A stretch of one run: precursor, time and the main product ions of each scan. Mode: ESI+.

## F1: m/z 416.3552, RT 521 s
#mz | Int.
93.070 | 3
99.043 | 3
101.098 | 3
127.147 | 2
145.120 | 5
149.017 | 3
151.094 | 2
163.131 | 5
169.196 | 2
235.237 | 3
237.221 | 3
238.223 | 5
247.242 | 4
261.108 | 2
279.069 | 3
281.246 | 100
281.284 | 3
281.312 | 2
282.247 | 26
283.255 | 4
309.275 | 2
397.385 | 5
398.356 | 3
399.130 | 2
399.342 | 15
400.349 | 2
401.218 | 5
403.363 | 2
413.319 | 4
414.413 | 2

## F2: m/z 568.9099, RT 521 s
#mz | Int.
115.111 | 29
116.115 | 23
117.090 | 52
141.112 | 17
173.152 | 92
174.153 | 20
175.132 | 42
231.194 | 82
233.173 | 39
241.201 | 22
243.170 | 27
251.184 | 26
262.198 | 20
269.718 | 37
270.218 | 17
272.189 | 28
273.168 | 34
289.237 | 28
298.735 | 39
299.240 | 68
301.724 | 16
327.755 | 42
328.265 | 23
337.310 | 89
357.275 | 16
405.319 | 19
417.810 | 22
427.279 | 20
480.388 | 22
537.413 | 20
555.423 | 100

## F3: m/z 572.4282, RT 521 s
#mz | Int.
111.042 | 12
115.111 | 20
116.115 | 6
117.090 | 24
118.094 | 6
173.151 | 37
174.152 | 19
175.134 | 6
176.130 | 7
185.108 | 6
185.134 | 15
201.110 | 17
203.162 | 7
214.154 | 17
231.193 | 8
238.158 | 7
243.182 | 6
262.111 | 9
268.305 | 6
273.166 | 15
274.170 | 7
281.262 | 7
290.240 | 7
337.308 | 100
338.312 | 42
347.283 | 7
349.254 | 7
355.318 | 10
366.148 | 7
465.357 | 12
537.011 | 7
537.415 | 13
538.413 | 7
555.423 | 15
556.422 | 7
570.491 | 7

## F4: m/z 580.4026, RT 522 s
#mz | Int.
115.110 | 10
116.114 | 5
117.088 | 17
141.111 | 6
173.151 | 26
174.154 | 6
175.131 | 3
231.193 | 11
233.172 | 8
243.171 | 4
269.717 | 8
270.215 | 7
272.193 | 7
289.237 | 8
298.738 | 10
299.243 | 4
301.217 | 6
328.266 | 4
387.266 | 4
463.359 | 4
568.932 | 45
569.434 | 41
569.930 | 29
570.435 | 10
570.927 | 4
571.410 | 27
571.911 | 18
572.415 | 4
577.444 | 76
577.948 | 100
578.449 | 53

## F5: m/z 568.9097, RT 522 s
#mz | Int.
115.110 | 99
117.089 | 66
173.151 | 100
183.104 | 20
193.142 | 28
214.157 | 34
231.195 | 64
232.189 | 20
233.171 | 83
241.195 | 38
243.169 | 19
251.182 | 21
261.206 | 38
267.161 | 19
269.716 | 86
270.219 | 72
272.199 | 50
278.173 | 19
289.233 | 49
291.210 | 38
298.739 | 70
299.241 | 31
301.218 | 46
301.737 | 22
307.731 | 19
313.236 | 90
327.756 | 51
337.239 | 20
337.307 | 27
347.277 | 41
365.786 | 19
388.290 | 19
418.801 | 19
451.806 | 19
555.433 | 24
561.951 | 19

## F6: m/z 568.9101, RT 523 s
#mz | Int.
111.042 | 11
115.110 | 34
116.115 | 13
117.089 | 23
129.058 | 10
159.136 | 10
173.152 | 53
174.157 | 16
175.130 | 10
176.134 | 8
183.105 | 11
201.111 | 12
231.194 | 37
233.170 | 25
241.196 | 11
243.172 | 17
251.182 | 10
269.715 | 19
270.218 | 11
272.197 | 16
289.236 | 12
298.739 | 31
301.216 | 10
313.234 | 100
314.235 | 11
327.764 | 10
328.261 | 13
337.306 | 10
347.277 | 10
357.774 | 9
367.274 | 7
405.315 | 7
407.299 | 9
441.279 | 11
463.362 | 8
555.420 | 8

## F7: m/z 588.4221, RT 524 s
#mz | Int.
101.057 | 7
109.100 | 5
111.042 | 16
116.112 | 6
119.087 | 6
129.053 | 10
130.060 | 6
137.063 | 5
163.137 | 5
173.119 | 8
173.152 | 5
185.112 | 7
194.055 | 4
195.135 | 5
201.111 | 16
202.112 | 9
231.193 | 6
241.177 | 10
253.218 | 6
254.065 | 5
277.217 | 6
297.270 | 5
313.234 | 100
314.237 | 28
327.093 | 5
329.155 | 5
381.102 | 5
384.194 | 4
397.411 | 4
413.388 | 4
455.268 | 5
459.292 | 10
460.295 | 5
461.308 | 5
521.191 | 5
571.415 | 28

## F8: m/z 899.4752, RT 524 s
#mz | Int.
106.034 | 36
115.107 | 39
125.088 | 56
167.103 | 33
173.149 | 39
175.013 | 35
177.088 | 100
191.173 | 36
205.079 | 50
247.228 | 41
283.260 | 35
284.257 | 33
291.197 | 33
301.150 | 35
365.139 | 61
369.140 | 36
423.197 | 38
424.199 | 38
427.275 | 35
441.311 | 52
442.311 | 35
463.291 | 39
497.227 | 36
497.350 | 48
498.038 | 35
523.320 | 38
524.340 | 36
545.225 | 56
577.368 | 36
620.850 | 35
745.339 | 41
756.489 | 39
777.476 | 41
896.669 | 42
896.729 | 47
897.776 | 50

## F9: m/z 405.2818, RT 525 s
#mz | Int.
99.115 | 7
121.026 | 13
122.032 | 8
141.164 | 5
149.022 | 100
150.025 | 17
167.031 | 6
185.160 | 8
251.047 | 4
265.141 | 8
289.175 | 9
307.189 | 7
365.141 | 8
366.143 | 12

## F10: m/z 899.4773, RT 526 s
#mz | Int.
105.030 | 43
123.044 | 45
163.069 | 43
175.011 | 41
177.087 | 48
181.164 | 36
209.148 | 40
261.101 | 78
283.259 | 57
288.115 | 41
289.098 | 36
335.212 | 38
335.834 | 40
355.275 | 38
356.281 | 67
357.182 | 43
365.128 | 83
385.177 | 40
427.282 | 43
441.302 | 100
442.299 | 67
443.260 | 40
457.324 | 36
485.364 | 36
572.762 | 41
577.384 | 38
585.332 | 38
593.220 | 40
599.280 | 59
745.277 | 38
761.369 | 40
774.398 | 43
777.471 | 72
895.663 | 40
896.751 | 52
897.706 | 60

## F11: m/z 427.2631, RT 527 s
#mz | Int.
96.086 | 21
113.099 | 22
123.115 | 27
127.079 | 36
163.149 | 28
177.162 | 24
196.131 | 25
233.113 | 33
233.144 | 21
245.225 | 21
285.158 | 20
287.138 | 21
307.259 | 100
308.268 | 35
329.176 | 33
341.337 | 26
365.205 | 23
384.386 | 21
392.249 | 23
425.284 | 43
425.366 | 19

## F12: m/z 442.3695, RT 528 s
#mz | Int.
88.919 | 3
89.056 | 3
91.048 | 3
93.067 | 2
95.086 | 2
105.066 | 3
107.085 | 4
109.100 | 5
110.102 | 2
119.082 | 3
120.059 | 2
121.099 | 4
133.100 | 4
139.146 | 2
145.123 | 6
146.120 | 3
151.142 | 2
161.135 | 3
163.132 | 6
175.014 | 17
207.023 | 2
211.177 | 3
245.224 | 6
246.227 | 4
263.235 | 13
299.174 | 2
300.180 | 4
301.152 | 4
307.261 | 100
308.264 | 28
309.273 | 13
310.284 | 4
398.340 | 2
422.439 | 2
425.296 | 2
425.362 | 3

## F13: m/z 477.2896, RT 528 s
#mz | Int.
133.082 | 10
143.067 | 11
149.018 | 9
163.145 | 9
175.015 | 9
176.019 | 8
177.018 | 10
177.091 | 9
188.104 | 11
196.994 | 19
274.172 | 10
279.239 | 12
298.232 | 12
337.152 | 100
338.156 | 23
343.237 | 14
441.391 | 10
444.760 | 10
445.271 | 9
457.142 | 11
457.377 | 6
461.369 | 9
461.864 | 12
475.288 | 8
475.371 | 30

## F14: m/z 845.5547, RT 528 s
#mz | Int.
135.119 | 3
149.020 | 5
176.013 | 3
234.232 | 4
241.162 | 3
248.137 | 3
256.970 | 3
310.286 | 3
315.155 | 4
345.175 | 3
365.125 | 5
365.193 | 3
371.091 | 3
388.235 | 3
406.302 | 5
420.322 | 6
424.349 | 3
426.372 | 3
427.279 | 96
428.283 | 35
429.284 | 4
439.279 | 5
441.295 | 100
442.299 | 37
443.254 | 11
443.306 | 6
444.254 | 5
444.999 | 3
447.337 | 13
448.338 | 7
460.272 | 3
485.462 | 3
499.354 | 3
500.385 | 4
504.253 | 3
507.361 | 3

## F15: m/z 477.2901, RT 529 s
#mz | Int.
159.072 | 9
175.014 | 29
176.015 | 17
179.022 | 9
195.030 | 8
197.000 | 7
239.144 | 17
295.232 | 14
317.185 | 11
337.151 | 100
338.151 | 19
343.246 | 9
355.166 | 13
430.779 | 9
435.384 | 9
461.373 | 9
475.285 | 8
475.371 | 27

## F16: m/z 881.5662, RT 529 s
#mz | Int.
163.077 | 3
171.086 | 3
173.097 | 2
175.013 | 12
177.024 | 2
196.994 | 7
270.207 | 3
282.247 | 3
311.292 | 4
315.171 | 5
316.170 | 6
337.108 | 2
337.150 | 5
338.104 | 3
406.300 | 3
419.343 | 3
422.336 | 2
427.278 | 100
427.351 | 5
428.282 | 28
428.363 | 3
429.284 | 6
441.298 | 8
442.302 | 3
443.260 | 3
455.327 | 3
456.326 | 6
464.273 | 2
467.382 | 5
475.370 | 3
477.309 | 58
478.309 | 14
479.315 | 2
495.312 | 3
674.493 | 2
708.510 | 2

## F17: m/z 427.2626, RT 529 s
#mz | Int.
105.066 | 49
107.087 | 58
109.098 | 60
121.101 | 44
130.076 | 42
135.078 | 49
135.117 | 42
141.112 | 42
163.155 | 47
167.143 | 53
173.094 | 53
201.169 | 49
229.193 | 42
231.208 | 98
235.157 | 51
239.227 | 44
245.222 | 53
269.185 | 71
277.249 | 60
299.218 | 51
303.297 | 60
307.266 | 91
383.350 | 53
383.381 | 42
407.350 | 93
408.339 | 47
409.341 | 100
425.284 | 89
425.349 | 49

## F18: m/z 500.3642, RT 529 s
#mz | Int.
125.993 | 2
141.163 | 5
157.010 | 2
175.014 | 100
176.018 | 5
177.019 | 3
193.025 | 5
193.130 | 3
199.043 | 3
231.205 | 2
261.107 | 4
263.239 | 2
315.171 | 39
316.175 | 8
317.171 | 5
365.132 | 4
365.269 | 3
417.188 | 2
455.324 | 19
456.331 | 3
457.333 | 4
463.318 | 3

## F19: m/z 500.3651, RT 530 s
#mz | Int.
175.014 | 100
176.016 | 8
193.025 | 6
315.169 | 35
316.173 | 11
455.325 | 15
456.331 | 6
461.325 | 2
479.346 | 4

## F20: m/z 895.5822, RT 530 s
#mz | Int.
127.148 | 3
142.167 | 2
175.012 | 13
176.017 | 3
189.008 | 2
196.993 | 6
283.262 | 5
285.167 | 2
299.178 | 3
307.259 | 3
315.170 | 6
316.168 | 3
337.153 | 6
386.975 | 2
425.357 | 2
440.280 | 2
441.296 | 100
442.298 | 22
443.301 | 8
455.326 | 8
456.330 | 9
457.328 | 7
459.302 | 4
475.372 | 4
476.395 | 2
477.309 | 59
478.315 | 17
479.316 | 5
493.272 | 2
493.313 | 2
494.271 | 2
495.310 | 2
847.942 | 2
892.744 | 7
893.580 | 2
893.744 | 7

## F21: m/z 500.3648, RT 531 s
#mz | Int.
175.015 | 100
176.017 | 11
193.023 | 5
315.170 | 40
316.173 | 9
455.326 | 15
456.333 | 4

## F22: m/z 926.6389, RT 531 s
#mz | Int.
175.014 | 100
176.017 | 8
193.025 | 6
196.996 | 3
315.170 | 35
316.171 | 7
337.154 | 4
455.327 | 93
456.332 | 29
457.331 | 6
471.310 | 3
472.309 | 3
477.311 | 38
478.309 | 5
909.652 | 6
910.641 | 2

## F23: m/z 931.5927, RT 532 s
#mz | Int.
175.014 | 17
176.018 | 2
196.996 | 3
315.170 | 5
316.175 | 6
337.152 | 7
455.327 | 16
456.331 | 15
457.333 | 4
477.309 | 100
478.312 | 30
479.319 | 4

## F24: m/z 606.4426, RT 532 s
#mz | Int.
115.112 | 19
117.092 | 18
173.153 | 22
175.134 | 7
185.110 | 19
214.154 | 13
231.193 | 16
233.173 | 14
241.195 | 11
265.137 | 7
269.715 | 11
272.196 | 10
289.240 | 11
298.747 | 9
301.217 | 6
327.762 | 14
328.755 | 13
356.782 | 9
365.134 | 12
366.136 | 9
369.267 | 9
405.323 | 9
423.364 | 11
477.300 | 9
495.295 | 13
597.952 | 100
598.459 | 41
598.961 | 19
599.459 | 11
600.427 | 12
600.643 | 6
600.927 | 37
600.969 | 10
603.491 | 7
604.547 | 8

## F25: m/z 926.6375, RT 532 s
#mz | Int.
175.014 | 91
176.018 | 8
193.025 | 5
196.995 | 3
315.171 | 31
316.176 | 6
337.152 | 3
455.328 | 100
456.332 | 23
457.335 | 6
471.341 | 3
472.347 | 3
477.309 | 29
478.312 | 3
909.651 | 5
910.649 | 3
911.645 | 2

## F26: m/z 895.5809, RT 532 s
#mz | Int.
175.013 | 13
193.030 | 2
196.998 | 4
281.247 | 3
299.178 | 3
307.261 | 2
315.165 | 4
316.167 | 2
337.152 | 3
439.332 | 3
441.295 | 100
442.300 | 28
443.303 | 3
455.322 | 6
456.331 | 7
477.309 | 51
478.312 | 18
479.316 | 3
500.386 | 3
892.743 | 3

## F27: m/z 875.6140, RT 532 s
#mz | Int.
149.021 | 5
175.015 | 10
196.996 | 2
275.161 | 3
309.282 | 2
315.167 | 4
337.151 | 7
365.134 | 3
419.312 | 5
421.328 | 100
422.330 | 41
423.335 | 5
427.278 | 3
455.329 | 10
456.331 | 3
457.271 | 2
477.308 | 34
478.309 | 8
873.112 | 3

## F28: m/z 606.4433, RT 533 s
#mz | Int.
101.093 | 7
115.111 | 34
117.089 | 18
157.124 | 6
173.152 | 46
174.152 | 8
175.131 | 14
185.113 | 14
214.153 | 7
215.124 | 8
231.194 | 17
233.173 | 9
241.195 | 9
269.718 | 31
270.220 | 11
298.736 | 8
299.239 | 11
327.248 | 10
327.759 | 17
328.257 | 8
328.754 | 8
349.231 | 9
385.806 | 7
441.289 | 8
495.289 | 25
496.294 | 10
586.442 | 16
597.953 | 100
598.456 | 72
598.961 | 20
599.462 | 28
600.427 | 11
600.933 | 12
601.431 | 10
603.463 | 21
604.469 | 11

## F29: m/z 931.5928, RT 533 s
#mz | Int.
175.014 | 26
176.017 | 4
196.994 | 5
315.170 | 7
316.173 | 4
337.151 | 15
338.156 | 3
455.327 | 15
456.330 | 15
457.332 | 5
477.309 | 100
478.313 | 23
479.315 | 6
495.320 | 3

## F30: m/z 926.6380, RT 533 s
#mz | Int.
175.014 | 100
176.017 | 4
193.024 | 4
315.170 | 35
316.174 | 5
337.150 | 3
455.327 | 96
456.331 | 28
457.335 | 5
477.309 | 35
478.312 | 3
909.646 | 3

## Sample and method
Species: Homo sapiens
MS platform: maXis
Study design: Skin swabs from two human subjects were collected over a grid of body sites and time points to map molecules across the skin surface. Beauty products, chemical standards, cosmetic ingredients, human cells and microbe extracts were run as references for molecular networking.
This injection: material: skin swab
Title: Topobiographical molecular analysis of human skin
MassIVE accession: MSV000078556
